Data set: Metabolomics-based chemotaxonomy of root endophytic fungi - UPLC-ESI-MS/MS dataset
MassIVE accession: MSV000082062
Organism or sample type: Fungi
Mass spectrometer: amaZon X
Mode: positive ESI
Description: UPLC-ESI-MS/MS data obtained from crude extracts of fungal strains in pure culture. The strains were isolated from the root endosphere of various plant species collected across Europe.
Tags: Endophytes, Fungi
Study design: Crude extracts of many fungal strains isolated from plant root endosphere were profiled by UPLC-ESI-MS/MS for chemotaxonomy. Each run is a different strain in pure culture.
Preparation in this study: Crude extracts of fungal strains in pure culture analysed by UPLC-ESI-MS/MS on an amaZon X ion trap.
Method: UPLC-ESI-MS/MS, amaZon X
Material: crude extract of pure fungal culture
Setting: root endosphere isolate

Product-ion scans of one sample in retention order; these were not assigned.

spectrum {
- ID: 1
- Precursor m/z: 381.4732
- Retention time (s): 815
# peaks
130.124, int 23
162.866, int 16
173.084, int 21
213.178, int 29
264.125, int 24
280.005, int 17
281.178, int 16
282.138, int 18
304.224, int 23
339.078, int 100
362.281, int 20
362.903, int 19
363.177, int 24
374.210, int 19
}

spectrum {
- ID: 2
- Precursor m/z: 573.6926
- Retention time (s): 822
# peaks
259.210, int 8
276.309, int 15
277.265, int 8
280.291, int 24
376.329, int 7
394.228, int 14
425.165, int 6
529.372, int 6
535.313, int 8
536.339, int 6
538.435, int 54
539.431, int 19
556.422, int 100
557.453, int 45
}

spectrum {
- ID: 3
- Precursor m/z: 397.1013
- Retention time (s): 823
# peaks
215.086, int 13
251.132, int 22
269.168, int 35
271.204, int 13
293.238, int 30
297.282, int 11
307.159, int 20
311.167, int 99
312.193, int 31
313.158, int 14
325.193, int 15
377.290, int 100
378.279, int 29
379.350, int 21
}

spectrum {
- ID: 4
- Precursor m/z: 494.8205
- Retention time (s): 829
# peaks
242.275, int 9
268.296, int 6
270.305, int 100
298.349, int 14
477.382, int 6
}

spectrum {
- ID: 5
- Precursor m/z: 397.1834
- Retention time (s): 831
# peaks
159.069, int 21
251.127, int 23
269.190, int 21
271.154, int 23
293.236, int 47
297.208, int 25
307.232, int 23
311.150, int 100
325.274, int 42
339.240, int 29
354.230, int 22
377.373, int 100
378.303, int 62
379.299, int 56
}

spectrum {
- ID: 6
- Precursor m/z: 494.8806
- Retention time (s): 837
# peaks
255.174, int 16
270.263, int 100
283.103, int 31
298.273, int 19
381.222, int 16
439.131, int 28
449.269, int 13
451.269, int 15
475.360, int 18
476.187, int 16
477.283, int 36
478.261, int 19
479.179, int 15
493.287, int 49
}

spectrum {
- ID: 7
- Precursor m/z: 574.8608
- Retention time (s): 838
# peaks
259.236, int 13
276.273, int 18
277.302, int 8
280.264, int 27
376.347, int 6
394.256, int 9
510.453, int 6
538.456, int 50
539.487, int 20
540.493, int 5
556.447, int 100
557.403, int 37
558.467, int 10
573.332, int 6
}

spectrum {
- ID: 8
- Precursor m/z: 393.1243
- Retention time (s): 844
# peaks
113.116, int 10
149.049, int 100
149.956, int 10
167.022, int 24
195.066, int 7
259.904, int 8
260.885, int 9
268.172, int 5
278.878, int 11
279.130, int 19
280.036, int 7
281.122, int 42
282.143, int 5
284.296, int 4
}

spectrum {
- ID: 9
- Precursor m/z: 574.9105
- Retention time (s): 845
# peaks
259.227, int 17
276.249, int 19
277.246, int 10
280.268, int 19
376.363, int 7
394.155, int 9
510.448, int 6
538.459, int 53
539.511, int 19
540.547, int 6
556.454, int 100
557.484, int 40
558.435, int 8
573.303, int 13
}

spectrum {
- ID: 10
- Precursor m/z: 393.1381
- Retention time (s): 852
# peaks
113.137, int 14
149.050, int 100
150.022, int 7
166.982, int 17
259.806, int 8
260.949, int 10
261.284, int 7
268.140, int 8
269.202, int 10
279.053, int 55
281.116, int 34
284.246, int 10
373.273, int 9
375.294, int 9
}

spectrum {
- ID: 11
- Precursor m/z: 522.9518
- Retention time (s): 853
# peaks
268.288, int 6
270.336, int 93
283.111, int 5
296.289, int 8
298.344, int 100
299.368, int 31
391.335, int 4
414.241, int 4
477.316, int 4
479.302, int 5
504.319, int 4
506.335, int 4
507.124, int 4
521.277, int 6
}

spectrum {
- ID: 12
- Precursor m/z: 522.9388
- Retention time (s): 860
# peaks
269.217, int 9
270.298, int 65
271.253, int 11
298.364, int 100
453.298, int 6
465.320, int 13
473.169, int 6
477.407, int 16
479.204, int 7
503.340, int 8
504.396, int 7
505.320, int 21
506.483, int 7
507.387, int 6
}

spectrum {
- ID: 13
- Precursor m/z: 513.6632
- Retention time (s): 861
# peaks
256.270, int 41
257.130, int 37
281.138, int 30
283.240, int 56
327.124, int 100
391.119, int 24
391.289, int 27
469.179, int 30
479.340, int 81
495.324, int 85
496.222, int 53
496.537, int 25
497.079, int 31
497.254, int 25
}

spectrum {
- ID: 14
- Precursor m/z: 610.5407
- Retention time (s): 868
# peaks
268.984, int 12
285.007, int 8
354.991, int 100
356.011, int 30
356.988, int 11
593.304, int 3
}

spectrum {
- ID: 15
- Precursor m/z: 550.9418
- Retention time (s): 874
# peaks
298.350, int 100
299.332, int 18
505.351, int 4
534.436, int 4
535.354, int 13
549.339, int 5
}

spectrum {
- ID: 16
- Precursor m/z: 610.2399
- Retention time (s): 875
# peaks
268.926, int 7
284.967, int 6
355.041, int 100
356.055, int 27
356.987, int 13
370.991, int 3
591.246, int 5
592.395, int 6
608.413, int 90
}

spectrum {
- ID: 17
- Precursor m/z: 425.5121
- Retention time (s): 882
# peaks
242.173, int 40
252.303, int 20
283.194, int 36
294.115, int 22
314.960, int 37
324.147, int 24
365.171, int 36
366.287, int 21
379.147, int 19
381.244, int 25
383.272, int 22
407.181, int 100
408.144, int 37
410.114, int 22
}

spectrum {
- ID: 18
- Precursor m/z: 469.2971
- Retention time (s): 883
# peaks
185.116, int 100
197.030, int 50
283.128, int 76
339.141, int 86
388.147, int 51
399.678, int 62
409.275, int 51
424.451, int 44
425.133, int 77
435.206, int 85
441.233, int 53
451.227, int 79
452.137, int 58
453.215, int 47
}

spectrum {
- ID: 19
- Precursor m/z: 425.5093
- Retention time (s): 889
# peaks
239.198, int 27
244.217, int 29
284.770, int 42
296.187, int 19
365.160, int 33
367.305, int 28
379.079, int 28
380.354, int 18
395.015, int 24
406.038, int 21
407.250, int 100
408.303, int 61
410.014, int 55
411.020, int 27
}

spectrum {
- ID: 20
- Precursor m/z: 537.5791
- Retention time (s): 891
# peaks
197.075, int 16
213.142, int 9
255.134, int 100
256.144, int 10
296.294, int 5
312.272, int 30
425.180, int 5
477.249, int 4
479.357, int 5
491.318, int 9
497.211, int 25
519.423, int 4
521.301, int 6
535.329, int 4
}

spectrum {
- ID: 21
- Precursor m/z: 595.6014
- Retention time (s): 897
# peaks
255.128, int 21
271.163, int 15
313.163, int 100
314.200, int 16
537.407, int 3
593.450, int 6
}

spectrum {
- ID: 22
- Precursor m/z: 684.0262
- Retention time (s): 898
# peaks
196.054, int 12
429.106, int 18
455.245, int 21
456.301, int 27
514.925, int 13
598.356, int 10
615.519, int 11
637.359, int 23
639.455, int 13
640.258, int 100
664.419, int 14
665.353, int 15
666.404, int 22
682.459, int 29
}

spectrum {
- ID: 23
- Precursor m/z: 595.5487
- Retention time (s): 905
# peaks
255.126, int 22
271.095, int 13
313.177, int 100
314.161, int 16
367.274, int 5
593.450, int 16
}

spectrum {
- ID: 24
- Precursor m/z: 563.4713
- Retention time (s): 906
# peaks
185.011, int 30
226.881, int 18
312.174, int 16
312.348, int 31
333.023, int 17
338.271, int 34
339.347, int 16
462.290, int 14
504.205, int 16
516.232, int 22
519.341, int 37
529.397, int 41
545.329, int 41
561.358, int 100
}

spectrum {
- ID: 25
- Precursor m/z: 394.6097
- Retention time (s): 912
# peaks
134.113, int 100
135.120, int 10
252.169, int 6
282.210, int 10
322.222, int 34
323.237, int 51
324.225, int 10
}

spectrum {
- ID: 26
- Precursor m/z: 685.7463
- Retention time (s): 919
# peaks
241.147, int 39
258.209, int 26
429.085, int 25
437.852, int 76
459.223, int 31
467.116, int 27
507.968, int 45
640.372, int 85
641.280, int 31
647.678, int 25
653.491, int 76
665.576, int 22
668.460, int 22
683.392, int 100
}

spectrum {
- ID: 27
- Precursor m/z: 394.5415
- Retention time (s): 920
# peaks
134.142, int 20
199.091, int 6
211.144, int 9
251.150, int 10
265.158, int 8
267.161, int 20
268.138, int 100
269.127, int 37
291.163, int 6
309.196, int 8
323.193, int 18
335.264, int 13
375.297, int 7
377.210, int 8
}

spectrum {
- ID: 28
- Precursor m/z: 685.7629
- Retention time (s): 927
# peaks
327.933, int 41
429.084, int 26
433.303, int 40
515.303, int 25
538.335, int 52
602.396, int 24
610.241, int 26
611.522, int 28
629.116, int 24
640.057, int 27
640.322, int 97
647.398, int 34
682.805, int 32
683.380, int 100
}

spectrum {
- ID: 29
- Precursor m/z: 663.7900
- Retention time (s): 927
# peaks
495.268, int 13
496.178, int 5
551.290, int 65
552.272, int 28
553.329, int 5
607.309, int 100
608.245, int 35
609.178, int 4
662.277, int 5
}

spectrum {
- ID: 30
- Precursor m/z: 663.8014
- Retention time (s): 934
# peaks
411.350, int 7
495.234, int 13
496.243, int 6
549.239, int 4
551.252, int 66
552.246, int 30
607.300, int 100
608.284, int 47
609.272, int 7
662.265, int 9
}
